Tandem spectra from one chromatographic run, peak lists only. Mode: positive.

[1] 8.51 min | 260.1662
```text
85.0633, 36
146.0646, 34
175.0603, 100
188.0676, 22
201.1154, 36
241.0544, 57
258.2781, 32
```

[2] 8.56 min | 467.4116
```text
81.0702, 39
95.0906, 72
139.1228, 48
149.1318, 58
155.0123, 85
175.1342, 76
203.2488, 73
213.1655, 48
224.0683, 46
226.0413, 37
227.2006, 43
324.2703, 43
333.1969, 45
421.3636, 100
```

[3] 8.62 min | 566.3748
```text
109.0989, 12
123.1138, 14
227.2006, 15
282.2758, 27
298.2761, 20
309.2943, 11
310.3054, 18
322.2563, 11
327.3326, 22
527.4771, 11
545.5001, 13
563.3660, 16
563.5090, 13
566.3736, 100
```

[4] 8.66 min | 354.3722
```text
111.9648, 7
117.0757, 6
167.0644, 5
173.1298, 8
229.2018, 5
255.1621, 5
260.2307, 5
284.2937, 34
287.8665, 5
334.1696, 7
337.2377, 7
337.3178, 5
352.3424, 7
354.3762, 100
```

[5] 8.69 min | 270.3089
```text
86.1054, 42
101.0719, 69
102.9463, 62
103.0453, 100
139.1070, 47
183.1754, 60
199.0888, 67
249.2573, 53
```

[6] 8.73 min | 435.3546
```text
80.9781, 2
98.9835, 100
113.1306, 2
116.9924, 12
125.1264, 2
169.1958, 3
213.0180, 2
229.1543, 2
267.1715, 6
270.3141, 4
432.2767, 2
432.3046, 2
433.3074, 4
433.3498, 2
```

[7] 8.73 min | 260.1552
```text
175.0601, 100
189.0507, 15
202.0851, 15
215.1247, 15
218.2063, 20
258.1497, 16
```

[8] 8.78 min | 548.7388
```text
99.0817, 10
117.0904, 57
137.1049, 16
146.1129, 10
151.1403, 7
175.1331, 100
195.1452, 9
204.1498, 8
233.1724, 17
234.1793, 21
291.2157, 7
545.3525, 16
545.6055, 11
546.8000, 9
```

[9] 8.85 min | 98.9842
```text
98.9829, 100
99.0535, 4
```

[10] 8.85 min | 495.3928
```text
98.9833, 100
116.9978, 4
233.1792, 3
254.2788, 4
267.1693, 24
435.3561, 14
436.3668, 5
437.4940, 4
453.3238, 4
457.3447, 21
474.9467, 3
492.5455, 8
493.2157, 4
493.4699, 4
```

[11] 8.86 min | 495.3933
```text
98.9835, 100
116.9910, 7
267.1684, 15
283.1777, 6
423.4089, 5
435.3543, 28
436.3716, 6
437.3517, 5
443.9707, 4
453.3434, 5
457.3513, 6
492.5460, 4
493.2288, 4
493.5449, 4
```

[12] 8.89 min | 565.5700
```text
117.0841, 14
130.0591, 7
177.1305, 8
233.1723, 10
282.2780, 95
283.2834, 15
284.2916, 9
299.3030, 20
309.3244, 9
310.3080, 100
311.3105, 25
562.4818, 10
563.3796, 12
565.5685, 69
```

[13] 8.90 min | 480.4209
```text
98.9834, 100
124.0772, 6
145.0812, 7
152.0478, 8
203.1241, 6
211.1528, 6
268.1757, 8
283.2645, 6
286.1837, 6
359.2208, 6
435.3563, 10
461.4630, 6
465.3955, 8
478.1981, 9
```

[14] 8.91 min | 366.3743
```text
86.0596, 11
113.1357, 12
142.1200, 10
171.1351, 10
183.1109, 12
195.1393, 10
195.2053, 11
199.0839, 12
254.2601, 15
268.2612, 10
324.3213, 10
331.3355, 17
349.3458, 11
366.3759, 100
```

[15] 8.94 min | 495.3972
```text
98.9830, 100
116.9908, 4
236.2322, 5
267.1719, 20
268.1679, 6
405.1694, 4
435.3595, 14
436.3648, 5
453.3395, 4
457.3346, 9
479.4268, 5
486.8281, 5
492.4387, 6
493.2244, 8
```

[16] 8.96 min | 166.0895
```text
83.0586, 13
84.0482, 11
107.0637, 8
122.0807, 6
124.0012, 4
124.0882, 100
125.0799, 19
126.0466, 7
148.0873, 5
149.0819, 7
```

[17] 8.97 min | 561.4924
```text
123.1149, 6
124.0867, 17
133.1011, 6
135.1139, 6
282.2786, 71
299.3058, 14
309.3254, 13
310.3110, 100
311.3107, 10
327.3365, 21
419.3900, 9
559.3855, 22
559.4711, 18
561.4899, 35
```

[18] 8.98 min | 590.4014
```text
81.0303, 10
175.1294, 7
244.1673, 7
310.3066, 35
313.1988, 6
331.7285, 6
389.0874, 6
461.3809, 6
532.2564, 6
586.4201, 6
587.5513, 100
588.5523, 49
588.8826, 14
590.4017, 59
```

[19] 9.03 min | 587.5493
```text
108.0853, 4
117.0946, 3
121.1041, 4
175.1326, 3
186.1241, 2
232.0493, 2
233.1748, 3
234.1751, 2
273.1886, 3
327.2127, 2
531.2466, 3
558.0110, 3
586.0452, 6
587.5502, 100
```

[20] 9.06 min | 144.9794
```text
103.0466, 3
104.0451, 8
121.9653, 100
122.9699, 2
123.9614, 1
131.9584, 10
144.9814, 25
```

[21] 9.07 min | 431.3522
```text
98.9833, 100
116.9934, 10
137.0558, 5
149.0939, 4
165.0516, 4
165.0914, 10
167.0679, 26
168.0734, 6
193.0838, 5
205.1238, 5
413.3364, 6
429.2785, 8
429.3175, 5
431.3533, 82
```

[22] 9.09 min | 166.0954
```text
84.0409, 3
120.0819, 3
123.0896, 3
124.0864, 100
125.0717, 3
126.0472, 3
148.0835, 6
166.0952, 84
```

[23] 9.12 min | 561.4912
```text
124.0872, 11
126.0674, 5
175.1361, 3
281.2974, 12
282.2783, 100
299.3065, 11
309.3266, 11
310.3098, 82
311.3146, 7
327.3421, 9
543.4753, 4
559.3896, 13
559.5143, 3
561.4919, 26
```

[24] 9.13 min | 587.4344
```text
100.0834, 23
101.0987, 29
117.0903, 80
146.1110, 22
175.1316, 100
177.1380, 43
233.1733, 95
261.0996, 26
283.2749, 35
297.2632, 26
407.2987, 33
584.4561, 65
584.5491, 32
585.7230, 26
```

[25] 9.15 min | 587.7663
```text
87.0415, 31
117.0899, 90
137.1019, 19
146.1112, 26
175.1305, 100
176.1302, 21
233.1756, 30
291.2141, 20
396.2874, 17
567.2802, 17
584.4595, 47
584.6473, 17
585.3991, 19
585.4846, 21
```

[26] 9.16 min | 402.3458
```text
97.0998, 11
136.0499, 17
137.0584, 30
137.1009, 10
149.0602, 8
150.0640, 7
163.0759, 13
194.0953, 6
197.0718, 7
206.1321, 6
399.2600, 6
399.2949, 7
400.3134, 33
402.3469, 100
```

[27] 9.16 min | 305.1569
```text
105.9205, 34
183.0817, 27
212.2432, 60
289.2155, 32
303.0968, 32
303.1412, 100
```

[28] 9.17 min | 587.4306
```text
108.0823, 19
115.0736, 36
117.0916, 100
137.1025, 19
146.1118, 18
173.1153, 14
175.1332, 73
193.1143, 14
204.1536, 19
218.9381, 13
233.1724, 26
283.2631, 13
349.2620, 14
584.4531, 20
```

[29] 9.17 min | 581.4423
```text
97.0942, 7
193.1634, 8
279.1980, 7
281.2482, 12
311.3279, 8
319.2099, 8
388.2141, 7
545.4903, 17
578.5804, 9
579.2504, 11
579.3588, 13
579.4876, 14
579.5448, 10
581.4370, 100
```

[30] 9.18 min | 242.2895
```text
85.1006, 100
111.0749, 24
167.1050, 19
214.1432, 20
216.0312, 18
216.1252, 15
239.7339, 24
240.0525, 18
```

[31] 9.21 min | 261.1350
```text
117.0561, 43
147.0279, 66
162.0400, 77
175.0598, 100
177.0570, 52
188.0693, 91
202.0854, 57
247.9335, 57
259.2818, 36
```

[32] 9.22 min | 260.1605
```text
147.0672, 3
175.0625, 16
176.0622, 3
188.0784, 4
190.1369, 4
232.0369, 3
242.1749, 4
248.9119, 4
258.2523, 5
258.2791, 6
260.1628, 100
```

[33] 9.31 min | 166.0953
```text
83.0646, 5
84.0468, 2
124.0859, 52
125.0813, 1
126.0749, 2
137.0952, 2
148.0887, 2
160.8518, 2
166.0962, 100
```

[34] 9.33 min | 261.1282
```text
80.9462, 4
108.0826, 8
175.0607, 21
178.0724, 7
188.0753, 9
189.0729, 5
216.1134, 6
220.1170, 6
261.1292, 100
```

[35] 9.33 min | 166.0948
```text
83.0580, 3
84.0425, 10
85.0411, 4
95.0812, 4
98.0967, 3
123.0444, 3
123.0895, 3
124.0859, 87
125.0731, 3
136.1156, 5
142.9725, 4
149.0895, 4
150.1256, 3
166.0966, 100
```

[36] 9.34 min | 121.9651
```text
121.9442, 9
121.9654, 100
122.0333, 5
122.0779, 7
122.0959, 30
```

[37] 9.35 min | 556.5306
```text
124.0839, 26
125.0825, 18
214.1399, 10
266.2840, 8
270.2774, 12
271.2135, 9
284.2923, 17
315.2420, 10
538.5131, 33
553.3040, 12
554.3760, 20
554.4310, 22
554.5491, 18
556.5342, 100
```

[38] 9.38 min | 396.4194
```text
84.0473, 6
130.1222, 5
168.0375, 8
227.1978, 6
237.0843, 5
251.1256, 6
255.0821, 7
271.1250, 8
308.3051, 6
377.3240, 6
379.3137, 8
394.2153, 14
394.3399, 6
396.4229, 100
```

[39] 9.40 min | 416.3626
```text
80.9482, 10
119.0840, 9
137.0613, 10
149.1006, 14
150.0681, 9
151.0743, 47
177.0891, 14
191.1024, 14
221.1366, 13
341.2890, 10
355.2796, 9
414.2806, 15
414.3183, 11
416.3688, 100
```

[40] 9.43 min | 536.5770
```text
101.0681, 7
203.1381, 5
267.2953, 5
282.2801, 30
283.2764, 10
284.2904, 8
299.3029, 11
466.7863, 5
510.3603, 6
514.5267, 4
526.9338, 5
533.3825, 5
534.5579, 45
536.5789, 100
```

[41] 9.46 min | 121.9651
```text
121.0748, 7
121.9648, 100
122.0041, 5
122.0665, 7
122.0923, 7
```

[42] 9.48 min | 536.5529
```text
101.0687, 17
159.1149, 14
215.1425, 17
265.2623, 17
267.1595, 14
282.2377, 17
282.2792, 100
299.2987, 15
479.3312, 17
485.4730, 12
533.3477, 22
534.3577, 12
534.5639, 97
535.0159, 14
```

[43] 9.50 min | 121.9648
```text
82.0638, 5
83.0638, 8
121.9654, 100
```

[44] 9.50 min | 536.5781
```text
101.0721, 8
206.8797, 4
252.2747, 4
255.1943, 4
264.2648, 4
281.2692, 4
282.2780, 19
284.2938, 6
298.2709, 6
299.3096, 5
520.5772, 5
533.4656, 6
534.5560, 21
536.5787, 100
```

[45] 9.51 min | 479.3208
```text
98.9831, 56
115.0740, 4
124.9379, 13
228.2336, 7
256.2641, 10
277.2034, 4
306.7095, 4
311.1290, 5
389.8231, 5
431.3498, 6
432.3583, 7
435.3616, 5
477.3185, 5
479.3246, 100
```

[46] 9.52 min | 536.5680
```text
87.0479, 12
101.0665, 20
116.1108, 13
135.1173, 11
281.2924, 16
282.2761, 59
284.2976, 15
298.2740, 13
299.3125, 25
372.0981, 12
422.4381, 13
533.3495, 20
534.5584, 100
534.8799, 12
```

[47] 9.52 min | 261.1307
```text
155.0811, 5
175.0402, 6
175.0629, 19
180.0231, 6
261.1294, 100
```

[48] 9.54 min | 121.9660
```text
83.9622, 2
96.0447, 2
103.9568, 4
105.0326, 3
121.9652, 100
```

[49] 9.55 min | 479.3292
```text
98.9831, 100
174.1532, 10
221.1398, 15
237.1092, 14
267.1365, 21
287.0529, 10
311.1454, 13
386.3197, 21
431.3471, 15
435.3205, 14
435.3625, 17
444.3611, 23
445.0328, 10
476.3250, 14
```

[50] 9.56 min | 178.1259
```text
91.0474, 12
96.0804, 13
119.0514, 15
136.0847, 15
137.1104, 5
138.0884, 7
145.0560, 7
159.0730, 9
178.1226, 100
```

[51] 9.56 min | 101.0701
```text
82.9366, 5
84.0428, 6
101.0698, 100
```

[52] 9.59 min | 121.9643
```text
100.9472, 2
121.9651, 100
```

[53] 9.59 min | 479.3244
```text
98.9833, 18
124.9366, 5
142.9477, 3
148.0434, 4
267.1716, 5
279.1640, 5
283.1813, 4
290.2442, 4
313.0870, 4
425.2142, 5
476.8287, 4
477.2704, 4
477.4362, 7
479.3216, 100
```

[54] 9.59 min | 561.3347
```text
189.1604, 14
209.0366, 13
310.3122, 44
311.3093, 15
335.3533, 14
377.0779, 12
426.1451, 12
479.3214, 18
515.3191, 35
516.3207, 18
521.2695, 15
558.3795, 18
559.3837, 100
559.5214, 91
```

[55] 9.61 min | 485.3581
```text
133.0225, 14
151.0351, 7
153.1275, 8
233.0195, 5
258.3095, 5
404.9806, 7
483.2787, 6
483.3323, 5
485.3562, 100
```

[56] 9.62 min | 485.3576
```text
119.0070, 6
133.0246, 14
134.0281, 7
135.0989, 7
231.8276, 7
311.3180, 6
371.1641, 6
386.3941, 8
397.3055, 9
399.3326, 8
418.9964, 8
482.5635, 8
483.3769, 8
485.3606, 100
```

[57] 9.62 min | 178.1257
```text
119.0477, 20
121.1009, 7
133.0802, 7
136.0927, 7
137.1076, 6
178.1228, 100
```

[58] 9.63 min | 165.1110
```text
123.0884, 6
124.0862, 100
125.0673, 10
125.0865, 7
131.0651, 9
147.0953, 7
165.1105, 45
```

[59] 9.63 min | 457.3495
```text
95.0860, 67
165.0936, 48
191.0930, 37
233.0245, 72
269.1356, 43
279.0817, 39
289.1579, 35
318.9867, 59
399.3167, 67
412.2742, 43
416.8438, 41
454.3356, 100
454.5091, 46
455.3476, 41
```

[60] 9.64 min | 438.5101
```text
98.9834, 52
100.9923, 5
116.9950, 2
118.9997, 3
133.0862, 3
177.1615, 3
191.1741, 2
227.2025, 3
267.1702, 4
436.2086, 2
436.2958, 3
436.3848, 2
436.9917, 3
438.5047, 100
```

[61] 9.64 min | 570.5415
```text
117.0879, 7
266.2919, 11
284.2927, 23
287.2999, 7
300.2864, 17
369.1754, 7
410.1526, 6
424.8425, 7
534.5278, 16
552.5210, 31
553.5397, 9
567.5613, 10
568.5756, 22
570.5471, 100
```

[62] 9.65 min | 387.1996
```text
76.9251, 5
81.0299, 5
249.9775, 5
284.1649, 9
341.1868, 9
342.1935, 8
346.0647, 6
367.2444, 5
371.2252, 5
385.2543, 29
387.1981, 100
```

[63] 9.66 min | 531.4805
```text
80.9458, 7
86.1049, 7
101.0691, 12
191.9003, 7
200.8544, 6
279.2753, 9
323.9659, 10
482.4273, 10
493.0061, 10
513.5165, 7
516.9517, 9
528.3984, 11
529.3887, 7
531.4883, 100
```

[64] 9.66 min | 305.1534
```text
104.0062, 10
147.0123, 4
160.0849, 10
303.1435, 9
305.1555, 100
```

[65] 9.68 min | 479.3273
```text
98.9837, 100
100.9855, 15
124.9377, 19
142.9470, 17
242.9227, 15
311.0992, 14
341.0151, 13
353.0367, 22
424.3594, 16
431.7869, 16
435.3281, 22
435.3610, 45
436.3614, 21
477.2292, 27
```

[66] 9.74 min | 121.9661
```text
98.9425, 3
106.0639, 2
121.9654, 100
```

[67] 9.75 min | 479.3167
```text
85.1003, 14
98.9823, 100
113.1272, 14
115.0724, 15
123.9932, 16
124.9348, 38
124.9851, 16
167.0635, 15
207.0936, 15
267.1362, 21
267.1729, 28
299.9504, 24
477.2511, 23
477.2806, 31
```

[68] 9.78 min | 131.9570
```text
86.0992, 28
121.9653, 100
122.9665, 6
131.9596, 23
```

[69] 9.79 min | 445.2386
```text
90.9828, 8
107.9647, 5
219.1324, 5
256.2292, 5
268.1194, 5
277.0823, 6
399.2375, 12
431.0924, 6
440.1633, 7
442.3876, 8
443.0126, 5
443.2131, 9
443.3286, 40
445.2390, 100
```

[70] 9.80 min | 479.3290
```text
98.9812, 6
142.0236, 3
142.9506, 3
168.0709, 4
171.1163, 3
270.3113, 3
311.1362, 9
325.1808, 3
363.1615, 5
411.1729, 3
412.1362, 4
421.1982, 3
461.2840, 4
479.3234, 100
```

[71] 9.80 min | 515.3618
```text
87.0423, 41
121.1038, 41
143.0850, 43
226.9474, 58
257.2595, 35
266.2896, 35
277.8079, 54
371.0083, 55
474.9875, 38
512.4972, 100
513.3533, 43
513.3935, 43
513.4855, 38
513.5280, 45
```

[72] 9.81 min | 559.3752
```text
107.9659, 6
123.0897, 6
181.0686, 7
203.1301, 6
270.2758, 6
455.4246, 8
499.3244, 8
503.1549, 7
515.3248, 7
521.2835, 9
556.4023, 14
556.5378, 12
557.3600, 14
559.3813, 100
```

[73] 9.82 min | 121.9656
```text
103.9588, 2
121.9648, 100
```

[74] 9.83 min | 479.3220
```text
98.9813, 29
124.9354, 5
238.2130, 6
267.1736, 5
284.8235, 5
284.9946, 9
311.1346, 6
351.2385, 4
410.2553, 10
413.0043, 5
419.9884, 4
435.3551, 6
473.7609, 5
479.3189, 100
```

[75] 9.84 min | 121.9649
```text
119.0050, 4
121.9653, 100
```

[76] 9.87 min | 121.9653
```text
98.9493, 2
121.9653, 100
```

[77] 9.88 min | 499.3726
```text
119.0807, 2
133.0240, 23
134.0276, 2
184.8856, 2
210.1099, 2
387.1755, 2
409.3714, 2
430.3456, 2
457.2844, 3
458.3582, 3
496.5742, 2
497.2350, 2
497.3395, 3
499.3741, 100
```

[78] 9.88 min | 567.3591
```text
133.0238, 42
168.0464, 8
282.2759, 10
310.3112, 8
366.3705, 6
479.3062, 7
499.3712, 100
500.3766, 24
501.3759, 9
529.0211, 7
564.3400, 7
565.5272, 6
565.5709, 11
567.3608, 30
```

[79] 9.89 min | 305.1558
```text
91.0520, 11
104.0066, 7
114.0641, 4
138.9037, 4
168.0329, 4
177.1366, 6
190.0205, 5
212.2364, 10
236.9939, 4
241.1428, 5
257.1572, 6
263.1618, 5
303.3120, 5
305.1580, 100
```

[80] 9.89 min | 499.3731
```text
87.0433, 3
98.9849, 3
133.0230, 18
145.0818, 4
289.1356, 4
293.2022, 3
381.1174, 3
457.2756, 6
457.3394, 3
495.5912, 3
497.2508, 5
497.4402, 3
497.6023, 3
499.3722, 100
```

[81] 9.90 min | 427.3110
```text
90.9721, 87
133.0975, 100
165.0887, 50
166.1512, 55
175.1318, 60
183.1825, 47
293.2824, 65
424.4487, 53
424.4929, 58
425.2367, 75
425.4979, 65
```

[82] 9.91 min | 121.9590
```text
98.9476, 100
103.9515, 50
108.0693, 74
```

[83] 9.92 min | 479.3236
```text
98.9833, 12
116.9901, 5
124.9363, 6
173.1350, 5
226.2479, 4
227.2026, 4
268.1804, 7
311.1390, 6
312.9442, 4
431.3563, 5
435.3660, 10
459.3876, 5
477.3113, 8
479.3241, 100
```

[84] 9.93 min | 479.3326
```text
98.9833, 100
108.9911, 46
140.0649, 42
170.0266, 27
192.8743, 48
266.2820, 19
311.1206, 28
312.1428, 48
354.1932, 25
360.7842, 35
384.9524, 30
431.3539, 28
439.0893, 20
476.2874, 27
```

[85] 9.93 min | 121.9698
```text
83.3594, 100
```

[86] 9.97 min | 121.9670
```text
103.9504, 2
121.9652, 100
```

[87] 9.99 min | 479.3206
```text
98.9831, 7
107.0685, 4
124.9377, 11
147.0131, 5
168.0330, 4
190.8974, 4
234.0202, 4
243.1099, 5
286.7311, 5
380.0898, 5
401.0033, 5
468.4785, 4
477.3304, 4
479.3249, 100
```

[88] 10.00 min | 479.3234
```text
98.9830, 11
124.9367, 10
312.1408, 6
337.2325, 3
344.2182, 3
409.3031, 4
419.2524, 3
425.1736, 3
431.3578, 4
463.3784, 3
465.3937, 3
476.5173, 3
477.3168, 3
479.3239, 100
```

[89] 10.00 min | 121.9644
```text
83.9877, 2
95.0597, 2
121.9657, 100
```

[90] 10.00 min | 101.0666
```text
82.9269, 2
101.0698, 100
```

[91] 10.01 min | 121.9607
```text
92.9240, 36
98.9485, 53
103.9530, 100
```

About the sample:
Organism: Homo sapiens
Acquired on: maXis impact HD
Sample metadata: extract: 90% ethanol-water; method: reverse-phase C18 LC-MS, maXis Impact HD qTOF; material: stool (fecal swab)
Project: American Gut Phase 1 - Metabolomics
Tags: human, stool, fecal, metabolome
Repository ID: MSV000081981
